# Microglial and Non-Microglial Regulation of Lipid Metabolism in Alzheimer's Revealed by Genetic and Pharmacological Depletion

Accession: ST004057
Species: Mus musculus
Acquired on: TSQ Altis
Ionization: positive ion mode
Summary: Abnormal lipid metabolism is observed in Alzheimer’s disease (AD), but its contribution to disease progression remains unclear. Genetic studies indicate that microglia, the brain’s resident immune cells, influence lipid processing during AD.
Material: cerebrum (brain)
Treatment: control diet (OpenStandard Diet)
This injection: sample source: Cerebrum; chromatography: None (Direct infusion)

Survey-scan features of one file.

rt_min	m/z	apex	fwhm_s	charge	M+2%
5.40	834.7	1.4e6	272	-	-
5.40	723.5	1.4e6	51	-	-
5.40	748.3	4.7e5	6	-	-
5.40	643.6	3.6e5	10	-	-
5.40	656.2	3.5e5	13	-	-
5.40	946.5	2.9e5	15	-	-
5.40	872.2	2.6e5	7	-	-
5.41	719.1	3.7e5	10	-	-
5.41	866.3	3.2e5	4	-	-
5.41	925.0	3.0e5	9	-	-
5.41	930.4	3.0e5	22	-	-
5.41	977.3	2.8e5	22	-	-
5.41	956.8	2.8e5	14	-	-
5.41	874.1	2.7e5	15	-	-
5.42	707.3	4.0e5	17	-	-
5.42	845.5	3.6e5	16	-	-
5.42	888.0	3.4e5	23	-	-
5.42	661.9	3.3e5	8	-	-
5.42	675.8	3.3e5	17	-	-
5.42	720.0	3.1e5	5	-	-
5.42	933.1	2.9e5	10	-	-
5.42	968.4	2.7e5	274	-	-
5.44	895.3	4.4e5	41	-	-
5.44	893.4	4.2e5	13	-	-
5.44	648.9	3.8e5	7	-	-
5.44	635.6	3.5e5	18	-	-
5.44	902.0	3.1e5	16	-	-
5.44	864.9	3.1e5	12	-	-
5.44	688.9	3.0e5	13	-	-
5.44	608.5	2.7e5	8	-	-
5.44	961.3	2.7e5	19	1	-
5.45	740.6	6.4e6	97	-	-
5.45	757.6	6.7e5	95	-	-
5.45	880.5	3.5e5	43	-	-
5.45	718.6	3.5e5	23	-	-
5.45	733.0	3.4e5	5	-	-
5.45	830.2	3.4e5	8	-	-
5.45	640.8	3.4e5	7	-	-
5.45	899.1	3.0e5	14	-	-
5.45	910.8	2.9e5	16	-	-
5.45	996.5	2.8e5	270	-	-
5.45	949.4	2.7e5	49	-	-
5.45	945.2	2.6e5	15	-	-
5.46	747.5	5.8e5	26	-	-
5.46	831.6	4.2e5	30	-	-
5.46	916.6	4.1e5	7	-	-
5.46	634.8	3.7e5	11	-	-
5.46	631.9	3.6e5	6	-	-
5.46	615.7	3.6e5	14	-	-
5.46	700.8	3.4e5	6	-	-
5.46	969.7	3.0e5	13	1	-
5.46	990.6	3.0e5	280	-	-
5.48	779.7	8.0e5	6	-	-
5.48	857.6	7.4e5	7	-	-
5.48	863.4	3.4e5	23	-	-
5.48	658.0	3.2e5	19	-	-
5.48	879.7	3.1e5	18	-	-
5.48	926.2	3.1e5	10	-	-
5.48	944.7	3.0e5	17	1	-
5.49	776.6	7.0e5	29	-	-
5.49	703.9	3.9e5	9	-	-
5.49	629.2	3.7e5	14	-	-
5.49	940.8	3.5e5	13	-	-
5.49	720.5	3.3e5	27	-	-
5.49	698.2	3.2e5	11	-	-
5.49	884.9	3.1e5	14	-	-
5.49	994.2	3.0e5	19	-	-
5.49	932.2	2.9e5	7	-	-
5.49	870.1	2.8e5	11	-	-
5.49	967.9	2.8e5	19	-	-
5.49	910.1	2.7e5	22	-	-
5.50	749.6	9.9e5	5	-	-
5.50	710.6	7.0e5	30	-	-
5.50	674.8	4.2e5	6	-	-
5.50	714.9	3.4e5	18	-	-
5.50	891.6	2.9e5	23	-	-
5.50	978.1	2.7e5	18	-	-
5.50	727.0	2.7e5	5	-	-
5.52	835.7	9.8e5	16	-	-
5.52	810.7	5.1e5	6	-	-
5.52	731.6	4.9e5	14	-	-
5.52	716.8	3.7e5	5	-	-
5.52	635.3	3.6e5	19	-	-
5.52	719.5	3.5e5	13	-	-
5.52	673.9	3.4e5	8	-	-
5.52	651.8	3.3e5	18	-	-
5.52	917.9	3.1e5	22	-	-
5.52	905.9	2.6e5	14	-	-
5.53	722.5	9.2e5	48	-	-
5.53	712.2	4.1e5	6	-	-
5.53	913.0	3.3e5	29	-	-
5.53	917.2	3.3e5	5	-	-
5.53	620.1	3.3e5	15	-	-
5.53	862.8	3.0e5	7	-	-
5.53	978.7	3.0e5	281	-	-
5.53	968.7	2.8e5	18	-	-
5.53	992.3	2.8e5	275	-	-
5.53	972.7	2.7e5	57	-	-
5.53	907.8	2.7e5	6	-	-
5.53	626.1	2.7e5	42	-	-
